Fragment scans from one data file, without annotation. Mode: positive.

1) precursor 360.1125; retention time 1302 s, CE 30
# peak_mz | Abund
337.096 | 100.00
355.107 | 23.12
227.023 | 22.92
319.086 | 16.24
203.059 | 11.08
360.113 | 8.44
209.013 | 6.33
245.034 | 4.99
185.049 | 4.60
293.107 | 4.22

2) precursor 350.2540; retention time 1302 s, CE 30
# peak_mz | Abund
171.119 | 100.00
133.104 | 67.29
143.088 | 32.57
115.093 | 18.02
135.083 | 14.45
105.072 | 10.62
156.119 | 8.39
109.031 | 7.69
56.048 | 7.18
174.054 | 6.95
172.122 | 4.30

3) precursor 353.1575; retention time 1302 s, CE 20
# peak_mz | Abund
353.158 | 100.00

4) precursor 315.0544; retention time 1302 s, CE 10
# peak_mz | Abund
315.055 | 100.00
305.070 | 1.79
279.232 | 1.72
297.186 | 1.49
297.242 | 0.78
275.065 | 0.56

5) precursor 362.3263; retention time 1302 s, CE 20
# peak_mz | Abund
362.327 | 100.00
212.237 | 6.85
287.201 | 5.25
232.928 | 2.48
269.190 | 2.10
338.910 | 2.05
320.901 | 2.05
344.223 | 1.81
90.977 | 1.56
214.917 | 1.44
339.148 | 0.96
82.945 | 0.69
80.948 | 0.67
321.092 | 0.59

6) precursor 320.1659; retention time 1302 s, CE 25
# peak_mz | Abund
320.166 | 100.00
288.023 | 6.91
297.138 | 4.10
279.128 | 3.53
297.088 | 2.40
185.096 | 1.57
260.029 | 1.50
315.149 | 0.98
297.173 | 0.63

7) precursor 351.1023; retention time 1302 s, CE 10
# peak_mz | Abund
328.086 | 100.00
346.097 | 41.77
305.070 | 31.86
323.081 | 21.98
310.075 | 13.28
351.101 | 9.22
287.060 | 6.42

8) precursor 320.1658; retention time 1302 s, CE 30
# peak_mz | Abund
320.166 | 100.00
279.127 | 13.02
288.024 | 11.53
297.138 | 7.64
260.029 | 6.31
185.096 | 3.81
297.088 | 2.66
297.174 | 1.79
261.117 | 1.58
287.059 | 0.92
182.117 | 0.68
274.225 | 0.65
278.054 | 0.65
95.086 | 0.55
302.220 | 0.54

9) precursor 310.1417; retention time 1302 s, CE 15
# peak_mz | Abund
310.142 | 100.00
305.069 | 0.74

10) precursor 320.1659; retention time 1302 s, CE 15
# peak_mz | Abund
320.166 | 100.00
297.138 | 11.96
279.127 | 5.12
315.148 | 3.27
297.088 | 2.32
302.220 | 1.64
288.024 | 1.51
297.174 | 1.23
287.060 | 1.03
288.042 | 0.64

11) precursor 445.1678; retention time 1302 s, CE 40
# peak_mz | Abund
209.116 | 100.00

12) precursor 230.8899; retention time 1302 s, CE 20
# peak_mz | Abund
207.982 | 100.00
189.972 | 98.00
192.911 | 12.19
163.028 | 10.18
207.054 | 9.66
189.044 | 8.58
190.046 | 7.76
208.056 | 6.92
185.096 | 6.47
84.960 | 6.19
174.900 | 6.11
208.005 | 4.16

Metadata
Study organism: Homo sapiens
Study: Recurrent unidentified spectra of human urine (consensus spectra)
